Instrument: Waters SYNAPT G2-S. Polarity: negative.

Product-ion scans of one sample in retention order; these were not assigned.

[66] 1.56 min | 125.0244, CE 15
51.9718 100

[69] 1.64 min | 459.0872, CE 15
419.0773 30
415.2209 20
413.1608 25
357.0883 26
353.9885 17
343.8774 23
341.0413 23
339.0677 18
247.9656 26
241.0617 14
239.9090 19
237.1014 59
219.0798 30
218.0497 41
215.9914 48
208.0234 22
203.0187 20
195.9808 23
184.0077 20
184.0026 41
179.0069 25
177.0102 81
158.0825 20
157.0800 26
157.0152 22
155.0458 39
152.0361 15
143.0856 15
143.0316 22
141.9918 28
140.0142 19
130.9419 31
115.0101 100
104.9830 14
102.9851 52
99.9856 31

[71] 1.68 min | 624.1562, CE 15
624.1608 5
584.1192 3
583.1190 25
407.1083 3
405.1009 38
387.0967 3
385.1177 5
384.1248 17
383.1183 100
337.0523 3
219.9993 4
218.9972 19
207.0877 2
175.0241 3
72.9944 2

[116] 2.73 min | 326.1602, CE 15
326.1607 12
311.1220 8
283.0615 20
266.0226 9
249.0738 13
247.1035 21
246.1079 10
231.0695 8
217.1049 9
212.0464 13
197.0420 17
188.0707 8
184.8733 8
175.0403 8
171.0655 6
171.0102 17
160.0427 11
159.0196 6
151.0397 100
149.8282 7
148.0440 11
147.0806 7
135.0447 23
131.0361 8
130.0893 11
121.0294 26
113.0232 11
109.0409 8
109.0264 9
102.9357 14
101.9858 7
99.0099 15
93.0346 14
92.0187 16
85.0284 13
73.0741 8

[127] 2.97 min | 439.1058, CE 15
439.1054 100
422.1473 10
413.1537 7
399.0416 5
368.0218 5
359.1155 12
357.0099 5
354.0307 17
354.0224 7
330.1386 12
330.1028 6
329.1382 89
307.6646 9
299.0924 8
296.0019 8
248.9654 7
247.9657 28
225.0768 6
216.0268 24
203.9729 5
202.9810 6
198.0189 7
194.0456 5
192.0801 11
178.0630 15
175.9784 5
175.0741 16
173.9630 5
173.0616 6
161.0597 14
160.0532 27
159.0454 6
149.0466 5
118.0299 5
113.0234 5
93.0330 6

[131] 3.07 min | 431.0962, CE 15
409.6602 82
397.1854 73
367.2198 91
364.1292 76
340.9924 62
339.9399 89
337.1040 93
327.1680 78
318.9729 49
316.8627 49
295.1158 80
294.0974 64
274.9881 47
273.0074 64
264.0515 60
249.0040 56
233.0041 44
232.0506 100
229.0201 67
214.0930 71
204.0071 49
203.0004 44
200.9988 51
200.9845 62
198.9559 84
195.9352 89
195.9298 62
185.0294 62
183.0128 73
156.9275 47
139.0401 78
125.0963 56
121.0670 87
96.9610 47
89.0243 71
78.9585 44

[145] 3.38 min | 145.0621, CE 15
119.0488 100
116.9321 74
68.4421 42
55.0881 40

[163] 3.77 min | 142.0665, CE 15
142.0645 100
140.0519 37
140.0476 7
116.0516 6
74.9841 8

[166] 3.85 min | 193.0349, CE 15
149.9057 60
149.0990 100
131.8997 44
74.6497 35

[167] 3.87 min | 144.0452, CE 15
144.0466 100

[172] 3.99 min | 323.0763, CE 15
277.9886 77
277.0496 83
261.8481 35
257.8051 67
254.1082 98
251.0177 38
248.0973 43
234.1178 100
233.0840 60
206.0807 98
189.1336 38
187.0024 38
161.0776 43
124.0019 40
104.0595 38

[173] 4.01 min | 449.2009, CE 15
449.2000 100
406.9708 12
385.1660 49
383.1728 19
381.1512 12
333.1005 17
319.6837 24
315.0552 17
313.0523 14
313.0108 23
302.0921 13
296.0913 15
277.1534 21
275.0917 21
273.1760 13
273.0657 15
272.0634 26
271.0602 20
268.9367 15
265.9846 14
261.0605 17
233.1572 45
222.0240 21
209.1172 25
205.1166 14
193.0345 15
187.0379 33
178.0233 29
160.0758 13
157.1230 16
133.0657 16
130.9639 15
120.9389 12
119.0527 18
113.0231 19
85.0290 14

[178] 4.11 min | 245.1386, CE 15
189.0926 61
175.0745 41
165.0616 23
165.0555 39
161.0252 45
156.9545 59
138.1727 75
136.8795 35
136.0576 41
135.0450 98
108.0190 33
99.0830 100
97.9460 57

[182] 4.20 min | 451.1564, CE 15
386.1875 22
385.1694 35
385.0710 30
367.0168 45
355.0787 18
334.8757 22
331.1877 18
321.0869 18
319.9214 22
317.8793 27
316.1216 42
293.0672 25
277.1042 41
269.0752 23
256.8508 19
247.1602 36
247.1548 100
245.0141 23
244.8882 27
238.8996 36
232.9840 27
227.8807 56
226.8697 25
225.8720 19
217.0230 42
211.1019 28
193.0417 36
191.0679 32
183.0400 18
178.9501 20
171.9812 40
154.9964 18
143.1094 24
135.0459 43
113.0236 26
112.9858 79

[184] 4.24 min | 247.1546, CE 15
229.1459 28
170.9421 100
167.0825 39
159.0459 35
144.9797 29
136.0530 36
136.0175 36
132.1180 25
120.0595 81
105.0346 37
96.9612 26
78.9174 30
65.0000 33

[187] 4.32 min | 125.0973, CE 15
89.4701 100

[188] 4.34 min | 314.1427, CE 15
270.1417 17
267.9454 16
267.7236 27
259.7245 22
233.0878 24
233.0790 31
229.1367 28
228.8914 41
227.8603 20
226.8749 19
215.1449 41
213.0482 40
208.8664 41
201.0975 28
196.0173 24
195.1407 20
189.0527 18
186.1032 17
185.1030 100
185.0990 81
175.0383 54
167.1116 49
167.0896 71
156.8866 16
150.1018 29
149.1031 23
145.0509 42
136.9344 40
123.9462 15
112.9834 31

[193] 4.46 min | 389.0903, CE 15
389.0889 48
345.1534 100
337.9919 22
334.1175 36
321.1537 33
314.7859 58
285.8351 21
281.0426 22
277.9754 81
254.1705 49
251.1279 28
250.1217 82
237.8317 33
235.0931 78
229.9905 24
215.9003 36
214.0222 34
213.1500 61
211.8705 24
207.1022 27
193.1175 40
191.0944 30
187.9569 22
187.0115 30
186.9341 37
182.0587 24
181.0423 31
180.0428 91
176.1088 40
152.9473 22
152.0486 33
136.9199 22
110.9556 33
101.9410 30
78.9601 25

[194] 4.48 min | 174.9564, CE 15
130.9650 100
128.0497 71
117.0335 81
77.9742 76

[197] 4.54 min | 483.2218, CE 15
483.2218 23
437.0833 25
416.2703 20
415.1512 18
377.1926 17
368.0641 19
355.0705 17
351.0101 16
346.1578 20
323.0609 19
322.0747 28
318.1158 18
312.0053 23
311.1870 20
308.1918 18
307.0667 20
305.0511 28
292.1688 18
289.1065 30
281.8444 21
280.0817 22
279.0807 33
265.0471 21
247.9803 27
205.1200 30
200.0822 19
193.0363 100
190.9800 20
181.0027 21
179.1062 52
169.0897 17
156.9455 19
131.0358 21
121.0308 36
109.0290 16
89.0238 30

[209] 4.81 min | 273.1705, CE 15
257.0583 100
255.1664 38
243.1031 49
206.0518 38
203.0135 51
189.9747 100
141.0906 69
132.0439 54
123.0448 46
111.0835 69
100.0816 72
97.0292 72

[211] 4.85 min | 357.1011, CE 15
357.0990 79
339.0929 6
328.7873 3
311.0792 4
291.1267 7
290.1097 3
289.1624 4
277.1447 5
274.2009 4
234.1588 7
233.1549 100
226.1905 4
222.8449 7
222.8195 6
222.0799 6
221.0817 5
221.0733 4
216.1130 10
206.1580 7
203.9016 4
202.0360 8
201.1311 3
201.0919 6
183.0159 6
179.1093 4
176.0854 3
166.0639 4
165.0990 6
165.0936 15
164.0816 9
163.0765 91
154.0160 3
149.0631 14
136.0838 4
96.9600 3
71.0156 3

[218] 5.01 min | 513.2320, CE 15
469.1061 22
448.2259 19
447.2193 15
445.1853 19
396.9049 17
381.1404 17
377.0142 17
339.1819 18
337.1627 33
334.8779 14
325.0040 15
318.0862 18
314.8651 20
311.7879 16
309.0304 100
293.0516 24
282.9500 15
279.8586 15
269.0106 20
265.0363 23
247.0585 46
204.1626 28
203.9241 14
196.9556 15
176.0809 19
174.9556 48
163.0352 17
162.9798 19
156.9820 18
151.0353 20
146.9606 35
130.9659 17
125.0259 25
124.0762 34
120.9914 15
89.9176 26

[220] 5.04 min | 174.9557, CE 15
130.9678 87
104.7177 100
86.9745 78

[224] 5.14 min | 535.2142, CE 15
535.2151 81
489.1108 4
424.1168 4
424.0761 4
401.1292 3
398.0745 6
368.1611 3
361.1852 6
360.1975 4
360.1860 27
359.1820 100
358.1743 11
357.0919 3
355.7893 4
345.1661 15
344.1892 4
344.1528 3
342.1845 4
341.1738 9
337.1923 4
303.1943 3
273.1827 6
257.1641 4
249.1109 3
248.9590 4
225.8681 3
193.0360 4
185.1009 7
179.0681 4
165.0540 4
163.0771 6
161.9150 3
150.0676 6
135.0807 4
112.9850 4
109.0307 3

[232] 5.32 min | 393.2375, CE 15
393.2356 35
347.9934 9
328.1130 17
326.1997 8
324.1545 15
323.8385 10
310.2839 15
308.8031 9
308.1127 10
305.0745 8
304.8124 19
286.7871 9
282.0761 11
269.1376 13
268.1408 17
267.1338 100
264.0314 17
259.0306 12
240.8407 15
227.9788 10
225.1276 17
221.8413 10
191.9490 13
188.1114 25
168.1095 13
167.0472 9
166.0862 12
159.0291 27
149.0631 8
146.0343 15
139.0394 11
139.0347 10
138.0280 10
113.9652 10
102.9310 9
99.0069 20

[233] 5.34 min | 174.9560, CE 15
146.9651 100

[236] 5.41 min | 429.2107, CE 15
429.2132 53
429.2060 18
373.2332 29
367.1671 36
352.7633 41
323.1271 21
293.1346 29
290.3315 26
288.1082 23
280.8175 27
279.1642 29
261.1799 24
255.1596 100
255.0930 24
251.0410 26
243.1383 49
235.1303 32
229.0915 35
210.1594 33
202.9170 24
194.0459 36
170.0941 52
167.0483 35
164.0681 35
160.0855 21
158.9393 23
145.9287 26
136.9322 24
117.9294 40
113.0761 36
113.0238 33
99.0086 23
87.0106 30
86.0348 26
83.0136 29
75.0060 46

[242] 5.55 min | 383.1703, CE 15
383.1707 62
306.8026 64
280.8338 74
273.8896 39
271.8777 50
261.0441 35
240.1348 37
225.8713 50
225.0827 60
209.0778 28
208.8692 74
207.8562 35
205.1237 35
193.0355 45
187.0402 29
180.9112 29
176.9651 52
167.0689 34
165.1270 40
161.1865 25
149.9117 33
145.0664 30
137.0596 33
129.9565 32
117.0189 34
113.9846 33
113.0268 81
113.0233 100
103.0049 60
98.0599 25
97.1087 25
96.9615 25
87.0082 35
86.0320 47
80.9655 27
69.0336 92

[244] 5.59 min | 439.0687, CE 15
439.0699 100
361.1205 6
359.8120 5
359.1232 17
359.1118 46
354.1824 7
305.1004 4
299.0214 4
267.1208 4
265.1468 6
256.9069 5
247.0912 4
220.0692 7
219.0662 12
219.0595 5
209.8752 4
192.0780 6
191.0734 7
188.9848 5
179.0710 7
158.0723 7
147.0450 4
147.0404 6
141.9826 4
138.0354 6
137.0245 14
125.0233 9
124.0156 38
123.0046 4
119.0486 5
114.0289 4
113.0240 7
110.9844 4
97.0283 15
95.0171 4
79.0541 4

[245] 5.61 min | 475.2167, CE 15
475.2187 40
432.1096 38
415.8686 89
411.3271 60
409.1898 70
409.1713 36
408.2139 38
343.1598 36
339.8289 64
301.2035 66
300.2191 38
298.1247 36
297.1131 40
295.9034 64
287.0022 62
282.9905 60
273.9131 66
268.0715 32
241.0527 68
235.1343 43
233.0742 47
214.0631 51
193.0354 100
178.9335 32
176.0269 83
175.0224 57
149.0537 43
148.0539 89
138.9991 66
134.0372 43
123.0841 62
113.0227 77
102.9331 40
85.0297 81
79.9586 72
72.9929 36

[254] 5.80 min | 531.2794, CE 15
531.2783 100
496.3816 32
485.1280 25
466.2464 24
466.1753 38
465.1659 21
463.2676 28
463.1548 56
449.1408 17
439.0902 20
438.1726 19
383.1768 19
383.1692 35
348.0858 23
347.1457 24
313.1471 18
313.0903 23
308.0559 20
307.8028 27
303.0861 27
275.1663 19
271.1933 28
259.0981 61
255.1592 18
245.1512 26
243.0282 17
240.1012 22
240.0605 21
230.1163 36
220.1474 24
183.9930 26
179.1092 18
146.9355 17
142.8892 17
118.8995 17
103.0031 24

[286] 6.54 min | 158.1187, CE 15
158.1155 100
154.7774 46
123.2923 40

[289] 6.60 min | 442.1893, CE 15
442.1898 100
426.1707 1
425.1832 2
424.1798 10
370.3593 1
266.0856 1
265.0939 2
264.0909 16
262.1119 3
192.0342 3
179.0249 1
177.0917 1
163.0745 1
162.0686 3
124.0089 1
106.9811 2
80.9652 1
79.9571 1

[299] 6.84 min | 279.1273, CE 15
279.1268 63
225.8702 59
223.0074 63
214.9127 56
209.1541 100
200.1075 70
172.7930 70
157.0307 56
137.0982 89
106.9813 56
98.9556 56
96.9613 63
79.9587 96

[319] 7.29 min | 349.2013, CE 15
349.1986 100
306.1402 12
303.1982 21
292.2014 9
281.1181 14
247.2050 10
237.1176 12
225.8701 10
219.1720 15
217.1564 15
215.0724 12
214.8545 20
204.0834 10
187.0383 14
182.7820 17
181.1552 27
169.0873 11
164.8052 12
159.0813 12
158.0707 16
149.9076 9
137.0212 26
121.0654 14
116.9283 10
114.9506 17
113.0967 25
112.0623 19
81.0353 41

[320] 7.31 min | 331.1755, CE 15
331.1793 46
301.0648 51
289.1394 49
285.2064 81
280.7995 76
261.1791 59
259.1535 100
227.1956 70
203.1428 92
201.9108 100
187.1454 41
165.1103 41
164.0724 68
163.0379 59
156.8601 38
151.1119 43
141.1696 76
129.0375 51
106.0414 41
100.9347 47
97.0630 64
91.0405 57
85.0296 73
75.0082 59

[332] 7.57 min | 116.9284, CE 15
116.9279 97
100.9251 19
99.9259 100

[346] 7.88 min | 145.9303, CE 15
132.1870 40
99.9252 80
85.6229 100
60.1847 69

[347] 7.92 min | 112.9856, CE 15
99.9257 100
